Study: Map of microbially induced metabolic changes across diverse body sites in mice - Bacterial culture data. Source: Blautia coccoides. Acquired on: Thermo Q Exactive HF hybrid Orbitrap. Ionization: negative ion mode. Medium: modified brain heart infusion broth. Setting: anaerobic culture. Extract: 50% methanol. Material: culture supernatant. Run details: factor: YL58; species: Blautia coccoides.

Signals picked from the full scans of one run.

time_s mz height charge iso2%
362 170.870 1.0e4 - -
363 235.925 5.8e4 - -
363 240.910 2.3e4 - -
363 253.082 2.2e4 - -
363 147.941 2.0e4 - -
363 277.154 1.9e4 - -
363 186.113 1.9e4 - -
363 104.035 1.8e4 - -
363 493.262 1.6e4 - -
363 296.064 1.5e4 - -
363 404.144 1.3e4 - -
363 360.122 1.2e4 - -
363 387.285 1.1e4 - -
363 259.056 1.1e4 - -
365 314.207 7.2e4 - -
365 491.153 6.0e4 1 -
365 355.161 4.1e4 1 -
365 360.195 3.8e4 1 -
365 543.166 2.6e4 1 -
365 553.122 2.6e4 1 -
365 147.938 2.0e4 - -
365 559.140 1.7e4 - -
365 259.129 1.3e4 - -
365 454.194 1.3e4 - -
366 98.906 1.4e4 - -
366 311.100 3.2e4 - -
366 327.063 2.1e4 - -
366 396.212 1.8e4 1 -
366 468.244 1.3e4 - -
367 369.176 4.3e4 1 -
367 378.127 2.5e4 - -
367 201.037 1.6e4 - -
367 399.187 1.1e4 - -
368 340.223 9.7e4 1 -
368 188.932 9.1e4 - -
368 150.055 3.7e4 - -
368 388.117 1.5e4 - -
368 362.134 1.4e4 - -
368 172.985 1.3e4 - -
368 100.953 1.2e4 - -
368 392.217 1.0e4 - -
369 169.069 5.0e4 1 -
369 414.064 3.4e4 1 -
369 306.093 2.5e4 - -
369 274.889 1.9e4 - -
369 571.273 1.6e4 1 -
369 229.045 2.1e4 - -
370 242.077 1.7e4 - -
371 112.963 4.6e4 - -
371 191.928 3.2e4 - -
371 228.062 1.7e4 - -
371 391.172 1.6e4 - -
371 426.837 1.4e4 - -
371 118.930 1.3e4 - -
371 315.210 1.3e4 - -
372 215.139 9.6e4 1 -
372 459.154 6.1e4 1 -
372 113.007 4.2e4 - -
372 352.161 2.0e4 - -
372 283.126 1.9e4 - -
372 481.135 1.8e4 - -
373 84.990 9.9e4 - -
373 253.043 6.2e4 - -
373 123.911 2.9e4 - -
373 282.083 2.8e4 - -
373 363.113 2.0e4 - -
373 350.070 1.2e4 - -
373 146.907 1.2e4 - -
374 342.876 6.1e4 - -
374 396.137 2.7e4 - -
374 261.127 2.1e4 - -
374 273.072 2.1e4 - -
374 350.132 2.0e4 - -
374 321.030 2.0e4 - -
374 408.210 1.5e4 - -
374 395.892 1.5e4 - -
374 330.898 1.3e4 - -
374 399.259 1.0e4 - -
374 112.963 9.7e4 - -
374 283.119 4.5e4 - -
374 129.975 3.2e4 - -
374 267.091 2.6e4 - -
374 394.194 2.3e4 1 -
374 329.124 1.0e4 - -
376 192.928 6.0e4 - -
376 634.322 2.0e4 1 -
376 243.061 1.5e4 - -
376 194.891 1.5e4 - -
376 112.995 2.4e4 - -
377 112.963 8.5e4 - -
377 123.911 4.3e4 - -
377 151.996 2.9e4 - -
377 249.804 1.8e4 - -
377 219.983 1.3e4 - -
378 121.913 8.5e4 - -
378 180.875 7.0e4 1 43
378 328.902 3.1e4 - -
378 420.072 3.0e4 1 -
378 358.179 2.9e4 - -
378 112.975 2.4e4 - -
378 112.977 2.2e4 - -
378 256.919 2.1e4 - -
378 425.202 1.8e4 - -
378 190.842 1.3e4 - -
378 435.892 1.2e4 - -
378 562.811 1.1e4 - -
378 360.972 3.1e4 - -
378 462.181 1.6e4 - -
378 398.885 1.2e4 - -
378 165.902 1.1e4 - -
378 251.803 1.1e4 - -
378 426.166 1.1e4 - -
379 314.134 3.5e4 1 -
379 123.911 3.4e4 - -
379 112.993 3.8e4 - -
379 112.975 3.0e4 - -
379 112.995 2.8e4 - -
379 355.957 2.3e4 - -
379 112.991 2.2e4 - -
379 423.944 1.4e4 - -
379 152.977 1.4e4 - -
379 179.879 1.3e4 - -
380 530.863 7.9e4 - -
380 112.977 3.5e4 - -
380 224.998 2.8e4 - -
380 367.905 2.0e4 - -
380 327.905 2.0e4 1 -
380 556.046 1.9e4 - -
380 344.217 1.9e4 - -
380 460.881 1.0e4 - -
381 292.985 3.7e4 - -
381 392.894 3.1e4 - -
381 235.119 2.3e4 - -
381 428.959 1.9e4 - -
381 496.947 1.4e4 - -
381 734.825 1.2e4 - -
381 300.119 1.1e4 - -
381 84.990 9.4e4 - -
381 396.889 3.2e4 - -
381 706.850 2.3e4 - -
381 470.899 2.3e4 - -
381 673.860 2.2e4 - -
381 331.001 2.0e4 - -
381 741.847 1.2e4 - -
381 748.830 1.2e4 - -
381 332.999 1.0e4 - -
382 279.108 9.1e4 1 -
382 598.850 5.3e4 - -
382 454.925 4.0e4 - -
382 522.912 3.2e4 - -
382 422.937 3.1e4 - -
382 657.886 2.3e4 - -
382 100.933 1.8e4 - -
382 316.841 1.6e4 - -
382 234.100 1.4e4 - -
382 424.935 1.3e4 - -
382 693.231 1.3e4 - -
382 409.309 1.2e4 - -
382 630.875 1.1e4 - -
382 564.934 1.1e4 - -
382 512.876 1.1e4 - -
382 265.949 1.0e4 - -
383 606.867 2.3e4 - -
383 464.876 1.3e4 - -
383 690.876 1.1e4 - -
383 112.665 2.0e4 - -
384 318.950 8.9e4 - -
384 521.911 8.4e4 - -
384 557.257 5.4e4 1 -
384 299.918 3.1e4 - -
384 732.857 2.3e4 - -
384 625.244 2.3e4 - -
384 423.944 2.1e4 - -
384 664.869 2.0e4 - -
384 491.931 1.4e4 - -
384 396.893 1.3e4 - -
384 220.964 1.1e4 - -
384 658.887 1.0e4 - -
384 740.843 9.0e4 - -
384 386.938 5.3e4 - -
384 537.885 5.3e4 - -
384 182.976 4.0e4 - -
384 112.977 3.0e4 - -
384 698.863 2.5e4 - -
384 437.163 1.2e4 - -
384 622.889 1.0e4 - -
385 287.970 3.1e4 - -
385 113.989 2.9e4 - -
385 113.307 1.7e4 - -
385 725.873 1.1e4 - -
386 369.176 3.4e4 - -
386 551.281 1.8e4 - -
386 348.118 1.2e4 - -
386 114.936 1.1e4 - -
386 250.963 9.2e4 - -
386 688.830 7.4e4 1 14
386 478.850 5.4e4 - -
386 546.837 4.2e4 - -
386 605.872 4.1e4 1 -
386 538.880 3.7e4 - -
386 123.911 3.1e4 - -
386 554.854 2.5e4 - -
386 249.033 2.4e4 - -
386 324.906 2.1e4 - -
386 602.052 2.0e4 - -
386 181.018 1.7e4 - -
386 317.052 1.5e4 - -
386 542.244 1.5e4 - -
386 229.118 1.2e4 - -
386 670.039 1.0e4 - -
387 568.829 3.7e4 - -
387 614.824 3.2e4 - -
387 666.838 3.1e4 1 -
387 534.065 2.6e4 - -
387 112.995 2.5e4 - -
387 538.886 1.7e4 - -
387 180.927 1.6e4 - -
387 674.854 1.2e4 - -
387 564.226 1.0e4 - -
388 84.990 9.0e4 - -
388 112.993 2.7e4 - -
388 179.883 1.7e4 - -
388 391.207 1.4e4 - -
388 624.034 1.1e4 - -
388 636.817 3.1e4 - -
388 255.134 1.1e4 - -
389 112.977 4.0e4 - -
389 112.995 3.0e4 - -
389 417.885 1.6e4 - -
389 144.077 1.2e4 - -
389 192.928 3.9e4 - -
389 306.156 2.3e4 - -
389 704.804 2.1e4 - -
389 427.181 1.9e4 - -
389 352.161 1.2e4 - -
390 266.931 6.2e4 - -
390 94.980 4.2e4 - -
390 123.911 3.5e4 - -
390 486.866 2.6e4 - -
390 399.094 2.1e4 - -
390 162.968 1.6e4 - -
390 190.842 1.1e4 - -
390 463.879 1.1e4 - -
391 300.191 6.8e4 1 -
391 365.056 4.3e4 - -
391 433.043 2.8e4 - -
391 112.978 2.4e4 - -
391 368.178 2.3e4 - -
391 298.941 1.6e4 - -
391 630.798 1.5e4 - -
391 569.018 1.4e4 - -
391 130.963 1.3e4 - -
391 319.051 1.2e4 - -
391 698.785 1.1e4 - -
391 112.995 2.7e4 - -
391 185.056 1.9e4 - -
391 449.017 1.3e4 - -
391 313.043 1.0e4 - -
392 682.811 1.8e4 - -
392 501.030 1.7e4 - -
392 400.086 1.4e4 - -
393 130.957 9.3e4 - -
393 466.077 6.6e4 - -
393 331.106 5.3e4 1 -
393 420.072 3.6e4 - -
393 230.085 3.0e4 - -
393 112.975 2.9e4 - -
393 350.892 2.6e4 - -
393 352.085 2.6e4 - -
393 625.333 2.0e4 - -
393 112.994 1.9e4 - -
393 249.032 1.8e4 - -
393 181.017 1.5e4 - -
393 618.026 1.2e4 - -
393 197.949 1.1e4 - -
393 494.824 1.1e4 - -
393 138.019 1.0e4 - -
393 317.050 1.0e4 - -
393 121.913 8.2e4 - -
393 488.059 3.3e4 - -
393 355.161 3.0e4 1 -
393 112.977 2.9e4 - -
393 112.995 2.2e4 - -
393 622.841 2.1e4 - -
393 395.892 1.9e4 - -
393 364.868 1.7e4 - -
393 349.897 1.3e4 - -
394 113.008 5.9e4 - -
394 112.979 3.1e4 - -
394 129.962 2.7e4 - -
395 198.944 1.7e4 - -
395 195.113 1.4e4 - -
395 248.887 1.3e4 - -
395 426.836 1.3e4 - -
395 98.906 1.2e4 - -
395 180.927 1.1e4 - -
395 165.902 1.1e4 - -
395 334.176 1.1e4 - -
395 314.182 1.0e4 - -
395 268.177 2.8e4 - -
395 249.033 1.5e4 - -
395 274.888 1.1e4 - -
395 542.244 1.1e4 - -
396 192.928 4.7e4 - -
396 112.993 2.5e4 - -
396 256.093 2.4e4 - -
396 100.933 1.2e4 - -
396 562.811 1.1e4 - -
396 280.907 9.7e4 - -
396 102.948 9.5e4 - -
396 213.123 8.6e4 1 -
396 331.103 2.9e4 - -
396 414.064 2.8e4 - -
396 112.993 2.4e4 - -
396 112.975 2.0e4 - -
396 349.098 1.1e4 - -
396 212.920 1.1e4 - -
396 504.033 1.1e4 - -
396 308.959 1.0e4 - -
397 84.990 8.4e4 - -
397 500.842 3.3e4 - -
397 281.110 2.8e4 - -
397 418.879 2.8e4 - -
397 432.855 2.6e4 - -
397 482.051 2.4e4 - -
397 282.905 1.7e4 - -
397 550.039 1.6e4 - -
397 389.145 1.1e4 - -
398 226.801 4.2e4 - -
398 112.993 3.0e4 - -
398 329.110 1.8e4 - -
398 458.866 9.4e4 - -
398 510.879 6.9e4 - -
398 376.902 6.5e4 - -
398 324.888 5.4e4 - -
398 261.123 5.0e4 - -
398 316.873 4.7e4 - -
398 384.860 4.4e4 - -
398 248.886 4.1e4 - -
398 338.865 3.8e4 - -
398 256.901 3.6e4 - -
398 392.876 3.6e4 - -
398 406.852 2.9e4 - -
398 226.799 2.6e4 - -
398 112.975 1.8e4 - -
398 228.798 1.2e4 - -
399 312.863 8.1e4 - -
399 354.847 5.9e4 - -
399 182.896 5.4e4 - -
399 356.844 5.3e4 - -
399 372.818 3.9e4 - -
399 370.821 3.8e4 - -
399 422.834 2.4e4 - -
399 186.917 2.3e4 - -
400 125.873 8.6e4 - -
400 219.844 8.5e4 - -
400 253.825 6.6e4 - -
400 258.817 6.4e4 - -
400 256.820 5.4e4 - -
400 127.870 4.7e4 - -
400 234.847 4.7e4 - -
400 265.850 2.8e4 - -
400 138.906 2.7e4 - -
400 163.846 2.7e4 - -
400 336.713 1.7e4 - -
400 220.852 1.4e4 - -
400 94.942 6.9e4 - -
400 221.841 5.2e4 - -
400 356.709 4.0e4 - -
400 261.812 3.1e4 - -
400 420.658 2.7e4 - -
400 183.834 2.7e4 - -
400 391.137 2.4e4 - -
400 564.583 2.3e4 - -
400 553.905 1.8e4 - -
400 92.920 1.6e4 - -
400 511.920 1.3e4 - -
401 92.944 9.9e4 - -
401 160.804 4.6e4 - -
401 162.800 4.3e4 - -
401 532.581 3.0e4 - -
401 242.789 2.9e4 - -
401 92.934 2.0e4 - -
401 138.859 1.9e4 - -
401 538.572 1.8e4 - -
401 164.796 1.4e4 - -
401 497.675 1.4e4 - -
401 74.962 1.1e4 - -
401 442.675 9.1e4 - -
401 416.664 6.5e4 - -
401 435.991 5.0e4 - -
401 440.678 3.8e4 - -
401 495.947 3.5e4 - -
401 166.836 3.4e4 - -
401 166.834 3.3e4 - -
401 119.946 2.7e4 - -
401 240.792 2.6e4 - -
401 220.797 2.4e4 - -
401 492.593 2.1e4 - -
401 286.139 2.0e4 - -
